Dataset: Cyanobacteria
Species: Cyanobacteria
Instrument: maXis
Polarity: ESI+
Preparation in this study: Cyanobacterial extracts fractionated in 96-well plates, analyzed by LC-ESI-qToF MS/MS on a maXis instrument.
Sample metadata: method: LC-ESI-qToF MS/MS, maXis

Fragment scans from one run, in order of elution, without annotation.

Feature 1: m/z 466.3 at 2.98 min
171.1,14
189.1,13
213.2,25
233.0,18
295.1,12
319.2,26
337.2,43
375.1,20
378.0,12
380.9,13
389.4,11
412.3,100
413.3,47
421.2,12
430.3,49
448.3,19
449.3,16
466.3,27

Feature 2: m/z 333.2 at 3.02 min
123.1,4
139.1,4
180.6,4
200.9,4
235.0,5
239.1,4
256.1,4
258.0,5
261.6,4
273.1,9
274.2,4
287.0,5
295.1,4
309.9,5
316.9,4
322.1,4
331.2,5
333.2,100

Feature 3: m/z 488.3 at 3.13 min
158.0,3
197.1,3
271.0,3
277.7,3
295.1,3
362.1,3
371.9,3
396.9,4
412.3,3
413.3,10
414.3,3
430.3,6
456.6,3
470.3,7
471.3,4
485.8,4
488.3,100
488.4,3

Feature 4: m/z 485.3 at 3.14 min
137.0,19
143.1,20
201.2,20
239.9,23
243.6,25
307.2,19
325.9,23
338.3,20
349.6,21
385.4,25
390.3,19
409.1,23
413.3,27
438.1,27
467.3,26
470.3,100
477.3,20
485.3,23

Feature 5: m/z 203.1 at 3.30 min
109.1,8
122.1,12
125.1,8
132.0,10
133.9,9
140.0,7
142.0,9
162.1,8
162.1,10
171.1,7
179.0,9
180.6,12
184.0,8
186.1,8
199.0,8
201.0,9
201.2,9
203.1,100

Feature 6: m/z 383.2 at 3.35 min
77.2,11
164.9,8
167.0,12
202.4,8
203.1,100
204.1,9
221.1,9
225.0,9
225.0,10
235.1,9
264.9,13
273.1,11
293.9,10
331.2,8
345.0,12
360.3,8
363.9,8
383.2,9

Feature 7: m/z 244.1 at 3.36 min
51.2,5
122.1,5
142.0,6
163.1,7
165.0,5
171.1,7
177.0,6
185.9,6
200.0,7
202.6,8
203.1,100
204.1,11
209.1,8
209.6,7
221.1,12
222.1,12
224.4,7
225.0,5

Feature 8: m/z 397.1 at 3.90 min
84.4,9
115.1,8
147.1,13
154.0,8
205.1,9
257.2,21
278.5,9
296.4,9
313.9,8
315.1,9
337.1,53
339.1,21
340.1,20
353.2,8
355.1,9
397.1,100
397.2,12
397.5,8

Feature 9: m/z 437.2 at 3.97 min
233.1,5
245.1,6
267.1,5
271.0,5
278.9,7
285.9,6
301.1,7
303.1,5
325.1,5
325.8,6
336.5,5
339.4,6
340.1,7
351.1,6
364.9,6
435.2,7
435.2,7
437.2,100

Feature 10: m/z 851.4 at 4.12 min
274.2,3
427.2,3
437.2,100
438.2,28
439.2,11
439.9,3
440.2,5
455.2,3
627.7,3
636.0,3
715.7,3
731.7,4
733.0,3
736.7,3
768.7,3
770.7,3
780.7,3
851.3,3

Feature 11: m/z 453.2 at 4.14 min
108.1,2
222.6,3
228.2,2
261.2,3
285.5,3
318.9,2
329.9,3
345.2,5
350.9,3
365.9,3
376.9,2
403.8,3
423.0,3
446.6,2
450.7,2
451.2,3
453.1,2
453.2,100

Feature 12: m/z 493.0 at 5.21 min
121.1,9
185.1,9
197.1,9
245.1,13
288.9,16
320.9,10
356.9,9
397.4,9
400.9,9
411.1,26
412.1,23
413.1,45
428.9,10
429.3,9
449.3,10
457.4,12
491.0,36
493.0,100

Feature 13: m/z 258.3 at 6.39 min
113.1,8
133.1,7
135.1,8
151.0,8
179.0,7
188.0,6
191.0,9
198.0,7
213.6,7
234.9,7
235.5,6
237.0,6
244.2,8
244.5,7
255.9,6
256.1,8
256.3,35
258.3,100

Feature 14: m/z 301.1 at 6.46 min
133.1,7
173.1,7
186.9,11
187.1,9
191.0,6
207.0,6
214.9,7
227.1,6
235.1,6
236.9,9
238.9,7
258.3,7
261.2,7
267.0,8
279.6,9
282.9,10
294.9,9
301.1,100

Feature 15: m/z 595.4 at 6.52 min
243.1,11
317.1,5
377.2,8
422.8,9
484.1,10
510.3,8
518.4,7
527.2,8
540.3,7
579.8,8
587.1,8
595.4,100
595.7,10

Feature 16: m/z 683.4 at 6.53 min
214.1,5
301.1,4
315.2,5
401.3,4
403.2,4
404.3,4
433.0,4
442.9,4
476.8,7
485.2,4
488.8,4
489.8,5
521.7,4
550.3,4
597.3,4
615.9,4
683.4,5
683.4,100

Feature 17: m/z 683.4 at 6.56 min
142.1,3
199.1,3
301.1,4
303.1,3
331.2,3
401.2,3
403.2,3
497.8,3
597.3,3
617.8,3
624.3,3
629.3,3
630.4,3
679.4,3
680.8,3
683.1,3
683.4,100
683.7,3

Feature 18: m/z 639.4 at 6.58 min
98.0,3
185.1,3
191.0,2
229.1,2
261.1,2
271.0,2
276.1,2
288.9,2
301.1,2
391.2,2
430.8,2
435.2,2
467.7,2
480.1,2
575.8,2
608.4,2
637.7,3
639.4,100

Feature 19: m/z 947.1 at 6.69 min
207.0,9
288.9,8
389.1,19
391.1,11
447.1,89
448.1,22
449.1,100
450.1,16
451.1,23
452.1,8
483.0,83
484.0,48
485.0,93
486.0,55
487.0,53
488.0,11
489.0,19
945.0,9

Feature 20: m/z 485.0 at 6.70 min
145.0,6
179.0,9
188.1,13
207.0,13
209.0,8
359.2,9
360.2,7
370.9,5
424.2,6
425.1,7
447.1,100
448.1,47
449.1,78
450.1,26
451.1,10
452.1,6
483.0,37
485.0,51

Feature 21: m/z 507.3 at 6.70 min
112.1,4
127.0,4
157.1,4
171.0,3
171.1,5
180.0,3
200.1,3
259.1,5
298.3,4
318.9,4
400.0,3
421.2,5
435.2,4
436.2,3
438.9,4
462.2,4
507.3,100
507.4,4

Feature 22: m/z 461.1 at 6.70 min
134.1,72
143.0,25
144.0,10
145.0,11
179.0,48
181.0,25
188.1,12
207.0,28
209.0,9
219.1,100
220.1,18
221.1,9
243.0,67
245.0,38
247.0,12
459.0,15
461.0,42
461.1,16

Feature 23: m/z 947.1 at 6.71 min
143.0,9
238.0,11
241.1,7
353.1,8
447.1,100
448.1,19
449.1,84
450.1,16
450.1,8
451.1,16
452.1,11
482.9,8
483.0,42
484.1,19
485.0,49
486.0,23
487.0,19
489.0,9

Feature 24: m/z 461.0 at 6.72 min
134.1,21
147.1,13
159.1,10
181.0,11
207.0,15
217.2,11
219.1,84
220.1,15
239.1,30
243.0,60
245.0,35
319.1,14
321.1,18
399.0,13
401.0,34
403.0,15
459.0,58
461.0,100

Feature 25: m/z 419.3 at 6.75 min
127.0,3
146.1,3
181.0,3
182.0,3
188.1,3
233.1,3
245.2,3
275.1,3
278.2,3
299.2,3
333.2,3
371.4,3
375.2,3
381.2,3
416.9,3
417.4,3
419.2,10
419.3,100

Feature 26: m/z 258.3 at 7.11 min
147.1,7
149.1,8
155.1,7
179.0,7
188.1,8
199.0,8
202.0,6
204.0,7
215.0,6
218.1,11
218.9,7
230.9,7
231.0,8
237.0,6
241.1,7
256.3,6
258.1,6
258.3,100

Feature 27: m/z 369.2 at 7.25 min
108.8,6
158.9,7
265.2,7
270.3,6
285.2,6
286.1,7
319.2,7
322.3,6
330.8,6
339.2,8
340.6,6
342.9,7
344.9,8
350.2,7
350.3,7
367.2,7
369.2,100
369.4,9

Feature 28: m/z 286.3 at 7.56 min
74.4,3
103.1,3
170.0,3
191.9,4
201.2,3
208.0,3
210.2,3
220.9,10
231.1,4
232.1,3
237.2,3
240.9,3
241.9,3
247.7,4
253.9,4
284.3,3
286.3,100
286.4,3

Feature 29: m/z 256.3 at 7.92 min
116.1,3
122.1,3
140.9,3
147.1,3
172.2,3
179.0,4
188.1,3
197.1,3
200.7,3
205.2,4
212.1,3
213.9,4
215.1,4
220.2,3
227.9,3
237.1,3
256.1,3
256.3,100

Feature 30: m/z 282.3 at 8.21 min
97.1,10
114.1,9
135.0,10
148.1,9
153.2,13
156.1,8
179.2,11
209.1,9
219.2,9
235.0,11
243.2,8
247.2,22
250.7,9
251.2,11
260.9,9
269.9,10
282.2,11
282.3,100

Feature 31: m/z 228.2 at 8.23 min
91.0,6
124.1,6
124.1,7
127.0,7
152.1,9
152.2,6
159.0,16
161.1,6
163.0,8
163.9,7
187.0,7
194.6,8
210.2,6
211.2,7
212.2,9
214.2,8
228.2,100
228.6,7

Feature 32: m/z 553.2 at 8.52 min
105.0,5
203.1,8
224.9,6
305.2,6
390.3,6
393.2,5
407.8,6
417.0,5
419.2,7
436.8,5
439.2,6
484.8,5
486.9,5
488.9,5
518.3,7
551.3,5
553.3,100
553.4,7

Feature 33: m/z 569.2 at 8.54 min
159.0,4
160.0,3
227.0,16
228.0,5
277.1,3
294.9,4
362.9,3
363.9,4
430.9,8
451.8,3
458.4,4
508.3,4
533.3,7
542.8,3
552.8,3
566.6,3
567.4,4
569.2,100

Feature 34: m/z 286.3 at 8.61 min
109.1,4
134.1,4
168.0,5
187.1,5
196.1,3
209.8,3
220.9,4
230.9,3
257.0,3
261.1,3
268.3,3
269.5,3
269.6,3
280.9,3
284.3,16
284.3,3
286.3,100

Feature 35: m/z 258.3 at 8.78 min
72.0,8
108.0,8
133.1,8
144.0,7
153.0,9
156.9,7
179.0,8
199.1,8
199.9,8
219.0,9
224.6,10
232.2,9
235.2,7
241.3,8
249.0,9
251.1,7
256.3,7
258.3,100

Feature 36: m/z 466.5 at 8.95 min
108.0,5
135.1,4
159.0,5
181.0,5
195.1,4
240.9,5
248.0,5
307.9,5
403.2,4
414.8,5
424.3,5
430.3,4
431.3,6
452.4,4
461.2,5
466.3,9
466.5,100
466.8,4

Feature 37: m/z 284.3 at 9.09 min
97.1,2
97.2,2
102.1,3
113.1,2
117.0,3
149.1,3
150.1,3
200.2,3
202.7,3
215.2,2
227.0,2
240.9,3
242.7,3
259.0,2
268.3,2
284.3,3
284.3,100
284.3,6

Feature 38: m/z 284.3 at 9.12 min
81.9,4
148.1,4
159.1,5
199.0,4
200.7,5
211.9,5
218.9,4
229.4,5
229.5,6
241.9,6
245.9,4
259.1,5
268.3,6
271.1,4
271.2,4
282.0,6
282.3,8
284.3,100

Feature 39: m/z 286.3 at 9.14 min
102.1,4
125.1,5
190.1,5
206.0,3
210.1,4
216.9,4
217.1,3
220.9,5
244.1,3
267.1,4
269.3,3
284.3,32
284.3,6
286.1,4
286.3,4
286.3,100
286.4,4

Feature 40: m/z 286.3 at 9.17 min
91.0,7
100.0,5
107.1,6
125.1,6
172.1,5
193.4,7
210.9,6
220.9,7
228.5,8
240.9,6
243.9,6
264.0,6
268.3,10
284.1,7
284.3,20
284.3,10
286.3,100
286.4,6

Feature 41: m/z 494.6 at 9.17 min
159.0,11
162.1,6
225.5,8
227.0,14
286.9,7
288.9,5
290.9,5
382.3,5
424.9,6
431.2,7
451.3,5
471.8,8
479.0,6
494.6,100
494.7,6

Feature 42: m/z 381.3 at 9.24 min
50.3,5
106.9,5
109.1,14
110.1,6
122.1,5
127.1,6
203.8,5
257.2,5
267.1,5
283.0,5
295.2,7
331.2,5
332.2,5
338.3,5
359.2,5
379.2,5
381.2,7
381.3,100

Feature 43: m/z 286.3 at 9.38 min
136.1,6
142.2,6
184.9,5
193.1,6
204.1,8
207.1,7
220.9,11
227.0,7
229.2,6
240.9,6
254.9,5
260.1,5
262.9,6
269.2,7
269.3,5
284.3,17
286.3,100

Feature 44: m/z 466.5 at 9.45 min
129.0,5
133.0,6
203.0,7
210.9,5
227.0,6
261.9,6
298.4,6
306.9,5
332.8,5
353.9,5
370.2,5
383.8,6
463.6,6
464.8,6
466.3,7
466.4,5
466.5,100
466.8,5

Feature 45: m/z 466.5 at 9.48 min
140.1,3
213.1,3
214.3,5
226.2,3
242.3,5
258.9,3
353.2,3
392.9,3
411.1,3
426.3,3
448.9,5
464.3,4
464.3,3
466.4,4
466.5,100
466.7,3
466.7,5
466.8,4

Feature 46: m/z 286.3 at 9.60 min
107.0,6
131.1,9
143.1,8
200.9,7
202.0,9
220.9,16
238.9,8
243.9,8
245.9,8
261.1,7
268.3,10
270.4,9
274.9,6
284.3,15
286.3,9
286.3,100
286.4,8
286.4,6

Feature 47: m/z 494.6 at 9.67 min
159.0,5
184.9,3
222.9,5
227.0,12
242.3,4
254.3,4
288.1,4
288.9,10
294.9,4
342.3,4
362.9,5
378.9,4
457.4,3
463.6,4
469.8,4
494.4,3
494.6,100
494.7,3

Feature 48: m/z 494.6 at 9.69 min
91.0,4
162.9,3
184.9,3
221.1,3
222.9,3
227.0,12
267.2,3
288.9,7
306.9,3
362.9,3
384.2,4
430.9,3
453.2,4
459.8,3
491.9,3
492.3,3
492.5,4
494.6,100

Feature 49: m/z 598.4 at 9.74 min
227.0,11
232.1,9
252.9,9
312.3,8
358.3,8
430.9,12
461.3,10
511.8,9
531.9,9
552.1,8
562.3,10
581.8,9
587.9,10
595.4,16
596.4,15
596.6,15
598.4,100
598.8,10

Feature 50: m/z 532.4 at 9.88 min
159.0,8
211.2,6
227.0,12
243.9,7
362.9,8
430.9,6
446.4,7
502.0,6
518.4,6
521.4,8
521.8,6
521.9,6
529.4,7
529.4,7
529.6,6
529.9,10
530.4,14
532.4,100

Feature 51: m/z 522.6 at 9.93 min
184.9,6
224.1,5
270.3,4
308.9,5
320.9,7
337.9,5
388.9,6
389.9,5
395.2,5
426.8,4
442.3,4
464.5,4
465.5,5
478.4,6
487.6,4
519.3,4
520.6,7
522.6,100

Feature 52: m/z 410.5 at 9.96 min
155.0,6
159.0,6
324.2,6
339.1,8
343.1,7
371.2,8
410.2,6
410.5,100

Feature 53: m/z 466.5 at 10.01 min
214.3,10
239.2,5
243.3,4
270.3,3
280.3,4
329.2,4
330.2,4
333.0,4
348.2,4
386.3,4
415.0,4
438.5,3
464.2,5
466.3,6
466.4,4
466.5,100
466.7,6
466.8,8

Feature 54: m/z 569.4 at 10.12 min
159.0,10
160.0,6
174.1,6
227.0,30
235.1,10
259.1,6
294.9,16
306.9,6
362.9,19
385.2,5
430.9,29
457.3,9
516.1,6
521.6,6
532.3,6
565.6,7
567.0,6
569.4,100

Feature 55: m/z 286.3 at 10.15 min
115.7,6
159.0,5
175.0,5
177.1,5
206.0,4
212.9,10
215.9,6
216.2,5
218.9,4
220.9,10
243.9,6
261.7,5
268.3,4
269.3,5
284.3,19
284.3,13
286.3,100

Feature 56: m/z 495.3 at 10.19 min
159.0,2
184.0,1
226.8,1
227.0,8
242.3,1
270.3,1
371.2,1
420.4,1
421.2,1
423.4,1
472.1,1
489.8,1
491.3,1
492.6,2
493.6,1
495.3,100
495.5,1
495.6,15

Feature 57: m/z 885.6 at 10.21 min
218.0,8
227.0,9
301.1,8
412.5,8
413.3,33
414.3,9
453.3,8
465.2,8
494.6,26
495.3,100
496.3,24
496.4,10
497.3,16
512.3,8
752.8,8
758.5,9
780.8,10
806.9,9

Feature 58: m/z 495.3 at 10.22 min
159.0,3
184.9,2
227.0,19
252.9,2
270.3,3
288.9,4
292.9,2
294.9,2
302.7,2
314.9,2
362.9,2
378.8,2
386.2,2
408.4,2
492.6,3
493.6,2
495.3,100
495.6,35

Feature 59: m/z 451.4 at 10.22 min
108.0,5
228.2,6
269.1,9
272.9,6
301.1,10
314.8,5
317.2,6
367.8,6
410.2,6
413.3,12
449.2,5
451.1,7
451.4,100

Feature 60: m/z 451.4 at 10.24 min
227.0,4
228.2,4
243.9,5
322.9,4
359.3,4
381.3,4
413.2,4
413.3,15
448.3,4
449.2,7
449.3,5
451.3,4
451.4,100
